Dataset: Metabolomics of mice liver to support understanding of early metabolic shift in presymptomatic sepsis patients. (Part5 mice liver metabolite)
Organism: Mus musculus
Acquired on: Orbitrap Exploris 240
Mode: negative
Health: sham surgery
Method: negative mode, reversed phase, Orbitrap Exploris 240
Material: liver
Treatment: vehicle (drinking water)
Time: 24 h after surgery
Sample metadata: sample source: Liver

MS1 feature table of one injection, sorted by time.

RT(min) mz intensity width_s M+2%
9.96 612.331 1.5e5 4 -
9.96 102.934 6.6e4 5 -
9.96 325.907 4.1e4 11 -
9.96 582.881 3.8e4 40 -
9.97 624.755 4.4e4 155 -
9.98 596.010 1.5e5 4 55
9.98 214.926 3.7e4 8 -
9.98 407.879 3.4e4 19 -
9.98 541.824 3.3e4 13 -
9.98 539.826 3.3e4 10 -
9.99 212.921 5.5e4 12 -
9.99 147.942 3.5e4 44 -
10.00 485.130 5.0e4 5 -
10.00 394.817 3.5e4 7 -
10.00 204.897 3.4e4 14 -
10.00 518.831 3.3e4 29 -
10.01 390.872 5.2e4 77 -
10.01 223.951 5.0e4 49 -
10.01 271.874 4.6e4 32 -
10.01 464.164 3.9e4 11 -
10.01 181.907 3.3e4 16 -
10.02 588.331 1.7e5 3 -
10.02 407.187 1.3e5 6 -
10.02 660.824 5.6e4 100 -
10.02 610.810 5.4e4 28 -
10.02 475.175 4.9e4 6 -
10.02 553.118 4.3e4 9 -
10.02 147.939 3.5e4 24 -
10.02 424.178 3.3e4 6 -
10.02 141.868 3.3e4 23 -
10.03 149.887 2.0e5 20 -
10.03 195.874 9.5e4 23 -
10.03 102.934 8.0e4 4 -
10.03 341.076 4.4e4 4 -
10.03 308.864 3.9e4 26 -
10.04 380.069 4.6e4 3 -
10.05 417.849 3.7e4 14 -
10.05 209.919 3.6e4 6 -
10.06 216.870 3.8e4 35 -
10.08 654.806 4.9e4 59 -
10.08 594.838 4.1e4 14 -
10.09 489.826 4.5e4 99 -
10.09 541.824 4.0e4 13 -
10.11 223.902 1.3e5 5 -
10.11 134.895 1.1e5 3 -
10.11 165.844 5.5e4 90 -
10.11 385.163 5.2e4 14 -
10.11 669.750 4.0e4 13 -
10.12 302.874 4.5e4 54 -
10.12 223.951 4.4e4 5 -
10.12 384.874 4.2e4 53 -
10.12 579.812 3.5e4 18 -
10.12 248.922 3.4e4 15 -
10.13 219.951 1.4e5 11 -
10.13 327.831 5.1e4 93 -
10.13 793.690 4.1e4 44 -
10.14 624.707 4.1e4 36 -
10.14 544.819 4.1e4 32 -
10.14 149.004 3.8e4 27 -
10.15 557.871 4.1e4 86 -
10.15 463.890 4.1e4 6 -
10.15 165.894 4.0e4 7 -
10.15 233.890 3.8e4 51 -
10.15 678.795 3.6e4 3 -
10.15 520.911 3.4e4 12 -
10.16 538.827 3.7e4 13 -
10.16 157.863 3.7e4 11 -
10.16 672.780 3.6e4 40 -
10.18 102.934 8.2e4 9 -
10.19 591.762 3.4e4 7 -
10.19 538.801 3.3e4 9 -
10.20 204.018 5.2e4 111 -
10.20 155.897 4.3e4 61 -
10.20 325.907 4.1e4 17 -
10.20 209.919 4.0e4 14 -
10.20 348.839 3.6e4 5 -
10.21 556.720 4.5e4 69 -
10.21 468.816 3.3e4 21 -
10.22 338.874 1.8e5 3 -
10.22 515.823 1.7e5 3 -
10.22 223.902 1.6e5 30 -
10.22 498.785 1.3e5 3 -
10.22 500.784 9.6e4 5 -
10.22 175.962 8.5e4 15 -
10.22 350.858 7.2e4 4 -
10.22 597.791 6.9e4 4 -
10.22 262.859 5.4e4 20 -
10.22 418.846 5.1e4 7 -
10.22 464.164 4.2e4 21 -
10.22 176.949 4.1e4 49 -
10.22 306.859 4.0e4 4 -
10.22 181.907 3.5e4 12 -
10.22 369.877 3.5e4 6 -
10.23 212.921 4.1e4 13 -
10.24 276.896 3.4e4 13 -
10.24 324.908 3.3e4 13 -
10.25 219.846 5.0e4 95 -
10.25 203.074 3.5e4 12 -
10.25 744.784 3.4e4 17 -
10.26 236.879 3.9e4 9 -
10.27 241.914 7.1e4 5 -
10.27 171.947 4.2e4 3 -
10.27 426.103 3.4e4 5 -
10.29 515.823 1.5e5 3 -
10.29 498.785 1.0e5 4 -
10.29 611.718 5.9e4 9 -
10.29 561.866 5.8e4 7 -
10.29 104.929 4.0e4 14 -
10.29 299.259 3.8e4 7 -
10.29 550.800 3.7e4 7 -
10.29 324.846 3.5e4 3 -
10.29 778.711 3.4e4 12 -
10.30 288.937 4.3e4 21 -
10.31 102.934 8.1e4 14 -
10.31 573.789 4.5e4 87 -
10.31 394.818 3.6e4 10 -
10.31 557.813 3.6e4 9 -
10.31 437.814 3.3e4 13 -
10.32 517.779 4.1e4 17 -
10.32 538.826 3.9e4 3 -
10.32 231.871 3.7e4 67 -
10.32 178.904 3.5e4 17 -
10.33 206.855 4.8e4 20 -
10.34 147.942 3.6e4 9 -
10.35 184.890 3.9e4 9 -
10.35 372.901 3.7e4 14 -
10.35 166.994 3.5e4 6 -
10.36 233.890 3.8e4 30 -
10.36 204.974 3.5e4 5 -
10.37 678.797 4.5e4 7 -
10.37 672.780 4.0e4 9 -
10.37 398.887 3.9e4 65 -
10.37 748.724 3.6e4 19 -
10.38 617.768 4.7e4 44 -
10.38 463.890 3.6e4 8 -
10.39 257.919 4.8e4 34 -
10.39 357.922 4.8e4 73 -
10.39 343.893 3.6e4 26 -
10.41 124.891 4.2e4 60 -
10.41 264.889 3.3e4 6 -
10.42 538.801 3.9e4 3 -
10.42 417.849 3.6e4 12 -
10.42 271.874 3.6e4 11 -
10.43 464.803 4.2e4 102 -
10.43 544.819 4.0e4 25 -
10.44 83.931 6.4e4 33 -
10.44 162.934 4.9e4 21 -
10.44 86.947 4.5e4 10 -
10.44 285.853 4.4e4 49 -
10.44 186.934 3.8e4 34 -
10.44 171.947 3.7e4 7 -
10.44 142.929 3.4e4 7 -
10.44 202.929 3.4e4 6 -
10.44 217.872 3.3e4 9 -
10.45 619.767 5.3e4 34 -
10.45 146.884 3.8e4 24 -
10.45 182.902 3.6e4 30 -
10.46 102.934 1.0e5 12 -
10.46 582.881 3.5e4 15 -
10.47 384.874 3.9e4 14 -
10.47 519.778 3.7e4 65 -
10.47 325.907 3.4e4 12 -
10.47 154.974 3.3e4 18 -
10.47 365.885 3.3e4 7 -
10.48 348.839 3.5e4 12 -
10.48 324.908 3.3e4 11 -
10.49 274.960 4.4e4 11 -
10.49 251.915 3.8e4 25 -
10.49 299.825 3.6e4 7 -
10.49 248.922 3.5e4 22 -
10.49 262.858 3.5e4 10 -
10.50 159.887 4.1e4 54 -
10.56 209.919 3.3e4 8 -
10.57 469.284 1.6e5 5 -
10.57 228.897 3.8e4 10 -
10.57 178.904 3.6e4 9 -
10.57 426.829 3.5e4 7 -
10.57 284.878 3.3e4 9 -
10.58 672.779 3.6e4 5 -
10.59 657.749 5.2e4 115 -
10.59 187.098 3.8e4 9 -
10.59 340.203 3.7e4 33 -
10.60 199.887 4.6e4 109 -
10.60 538.801 3.5e4 16 -
10.61 155.897 3.8e4 23 -
10.61 860.678 3.6e4 6 -
10.61 669.750 3.5e4 34 -
10.62 349.867 5.5e4 16 -
10.62 452.923 3.9e4 76 -
10.62 617.767 3.6e4 5 -
10.64 426.104 3.9e4 11 -
10.64 588.820 3.3e4 3 -
10.65 388.890 3.3e4 7 -
10.66 527.808 3.7e4 11 -
10.66 466.796 3.6e4 5 -
10.66 597.790 3.5e4 13 -
10.67 348.839 3.6e4 10 -
10.68 223.901 1.2e5 6 -
10.68 171.947 4.0e4 14 -
10.68 204.974 3.5e4 14 -
10.68 679.705 3.4e4 11 -
10.68 156.895 3.3e4 3 -
10.69 308.864 4.2e4 16 -
10.69 644.850 3.4e4 6 -
10.70 513.310 1.1e5 5 -
10.70 462.878 7.7e4 18 -
10.71 393.894 4.6e4 138 -
10.71 324.908 3.6e4 10 -
10.72 149.004 3.9e4 29 -
10.73 216.870 4.1e4 14 -
10.73 418.846 3.8e4 4 -
10.75 672.780 3.7e4 28 -
10.75 178.961 3.4e4 4 -
10.76 178.904 4.0e4 18 -
10.78 190.934 7.7e4 105 -
10.78 199.899 5.5e4 271 -
10.78 104.929 4.1e4 14 -
10.79 321.211 7.3e4 5 -
10.79 274.960 4.3e4 24 -
10.80 557.337 6.2e4 4 -
10.80 478.777 5.7e4 165 -
10.80 318.798 4.7e4 40 -
10.80 617.767 3.7e4 9 -
10.81 191.932 6.3e4 6 -
10.81 87.925 4.9e4 123 -
10.81 302.874 3.6e4 25 -
10.82 219.951 2.1e5 28 -
10.82 132.923 2.0e5 3 -
10.82 130.937 2.0e5 3 -
10.82 338.874 1.5e5 3 -
10.82 102.933 1.3e5 8 -
10.82 200.859 1.2e5 3 -
10.82 147.947 1.1e5 3 -
10.82 83.931 1.1e5 4 -
10.82 127.942 9.6e4 6 -
10.82 350.858 8.0e4 3 -
10.82 114.949 6.4e4 7 -
10.82 262.858 5.7e4 11 -
10.82 202.929 4.5e4 17 -
10.82 189.940 4.4e4 12 -
10.82 342.825 4.2e4 15 -
10.83 747.692 5.1e4 85 -
10.83 553.876 3.3e4 9 -
10.84 102.933 8.0e4 8 -
10.85 141.936 3.5e4 11 -
10.85 538.802 3.3e4 5 -
10.87 324.908 3.6e4 8 -
10.88 182.902 4.7e4 62 -
10.88 285.853 3.4e4 5 -
10.89 598.854 4.7e4 36 -
10.90 218.952 3.8e4 67 -
10.90 519.778 3.6e4 18 -
10.90 181.907 3.6e4 9 -
10.91 260.917 5.1e4 126 -
10.91 582.881 3.9e4 11 -
10.91 654.806 3.8e4 35 -
10.92 248.922 3.7e4 22 -
10.93 346.864 4.4e4 150 -
10.93 288.937 4.1e4 45 -
10.93 579.815 3.5e4 9 -
10.94 171.947 4.5e4 14 -
10.94 790.696 3.3e4 13 -
10.95 183.856 2.3e5 3 -
10.95 561.865 1.7e5 4 -
10.95 212.911 1.7e5 3 -
10.95 222.950 1.5e5 19 -
10.95 241.914 1.5e5 5 -
10.95 597.791 1.4e5 5 -
10.95 134.895 1.3e5 3 -
10.95 280.869 1.1e5 2 -
10.95 412.192 1.0e5 6 -
10.95 390.872 9.0e4 12 -
10.95 184.856 8.4e4 3 -
10.95 321.872 7.9e4 6 -
10.95 174.926 7.9e4 13 -
10.95 158.939 7.5e4 5 -
10.95 496.790 7.0e4 9 -
10.95 114.949 6.3e4 13 -
10.95 418.846 5.5e4 10 -
10.95 142.929 5.1e4 7 -
10.95 550.799 4.8e4 14 -
10.95 202.929 4.4e4 3 -
10.95 89.941 4.3e4 156 -
10.95 654.721 4.2e4 12 -
10.95 244.884 4.1e4 7 -
10.95 451.808 4.1e4 51 -
10.95 165.894 4.1e4 7 -
10.95 186.934 4.1e4 21 -
10.95 147.935 3.6e4 32 -
10.95 290.890 3.4e4 37 -
10.95 147.942 3.3e4 36 -
10.95 135.895 3.3e4 6 -
10.96 474.781 4.8e4 30 -
10.96 624.707 4.5e4 35 -
10.96 218.868 4.1e4 3 -
10.96 308.864 4.1e4 22 -
10.98 466.795 3.5e4 5 -
10.99 102.933 8.8e4 6 -
10.99 517.779 4.2e4 38 -
10.99 187.097 3.6e4 5 -
10.99 679.705 3.4e4 9 -
10.99 463.891 3.3e4 5 -
10.99 237.959 3.3e4 9 -
11.00 176.949 4.2e4 67 -
11.00 104.929 4.1e4 36 -
11.00 204.897 3.7e4 5 -
11.00 162.933 3.5e4 7 -
11.00 173.876 3.4e4 24 -
11.00 541.824 3.3e4 5 -
11.01 228.897 3.7e4 22 -
11.01 285.853 3.5e4 5 -
11.02 171.879 5.3e4 90 -
11.02 172.894 5.2e4 39 -
11.02 206.855 5.1e4 34 -
11.02 263.866 4.9e4 210 -
11.02 417.849 4.0e4 30 -
11.02 146.884 3.6e4 10 -
11.03 233.890 4.1e4 61 -
11.04 271.228 3.9e4 4 -
11.05 102.933 8.1e4 7 -
11.05 539.826 4.5e4 5 -
11.06 617.768 3.8e4 15 -
11.07 407.879 3.5e4 20 -
11.07 105.017 3.4e4 7 -
11.09 270.971 4.4e4 68 -
11.09 426.829 3.5e4 49 -
11.10 266.896 4.1e4 47 -
11.11 223.902 1.5e5 28 -
11.11 244.884 4.4e4 6 -
11.11 201.867 4.2e4 8 -
11.11 86.947 3.7e4 7 -
11.12 591.762 3.5e4 7 -
11.13 557.870 4.2e4 13 -
11.13 489.825 3.6e4 13 -
11.13 191.946 3.3e4 14 -
11.14 189.940 4.8e4 5 -
11.14 256.868 4.2e4 28 -
11.15 384.874 4.2e4 22 -
11.15 744.784 3.4e4 6 -
11.16 527.808 4.0e4 7 -
11.16 530.792 3.6e4 5 -
11.16 553.876 3.3e4 22 -
11.17 117.000 3.4e4 6 -
11.17 308.864 3.4e4 11 -
11.18 324.908 3.5e4 11 -
11.18 550.799 3.4e4 12 -
11.19 222.950 9.6e4 11 -
11.19 102.934 8.0e4 10 -
11.19 462.878 6.0e4 6 -
11.19 147.939 4.3e4 59 -
11.23 209.919 4.2e4 13 -
11.23 463.890 3.8e4 11 -
11.23 437.814 3.4e4 9 -
11.24 541.824 3.3e4 9 -
11.25 136.906 3.5e4 55 -
11.26 349.867 5.6e4 37 -
11.26 265.148 5.0e4 115 -
11.27 165.844 5.0e4 40 -
11.27 184.890 4.1e4 59 -
11.27 201.867 3.5e4 10 -
11.27 292.883 3.5e4 9 -
11.27 367.877 3.3e4 15 -
11.27 654.721 3.3e4 7 -
11.28 166.994 4.3e4 45 -
11.28 527.808 4.3e4 9 -
11.28 260.902 3.5e4 4 -
11.29 342.854 4.1e4 52 -
11.29 327.906 3.8e4 18 -
11.30 216.870 4.8e4 59 -
11.30 365.884 4.1e4 91 -
11.30 483.792 4.0e4 8 -
11.32 257.920 3.8e4 24 -
11.32 579.814 3.7e4 16 -
11.32 191.946 3.4e4 15 -
11.32 454.135 3.3e4 5 -
11.33 102.934 7.3e4 6 -
11.33 302.874 4.0e4 11 -
11.33 119.033 3.5e4 6 -
11.34 500.784 6.0e4 7 -
11.34 340.203 3.5e4 20 -
11.34 517.779 3.4e4 13 -
11.35 544.819 3.7e4 9 -
11.36 102.934 8.8e4 4 -
11.36 324.835 5.0e4 288 -
11.36 348.839 3.3e4 10 -
11.37 130.984 3.9e4 25 -
11.37 594.838 3.6e4 8 -
11.38 458.862 4.8e4 59 -
11.38 101.981 4.3e4 35 -
11.38 372.901 3.9e4 20 -
11.38 669.749 3.8e4 17 -
11.39 294.954 5.1e4 168 -
11.39 330.899 3.9e4 6 -
11.39 318.798 3.9e4 29 -
11.39 266.896 3.6e4 22 -
11.39 308.864 3.3e4 3 -
11.39 100.953 3.3e4 21 -
11.40 223.902 1.5e5 22 -
11.40 162.934 4.9e4 33 -
11.40 793.691 4.5e4 69 -
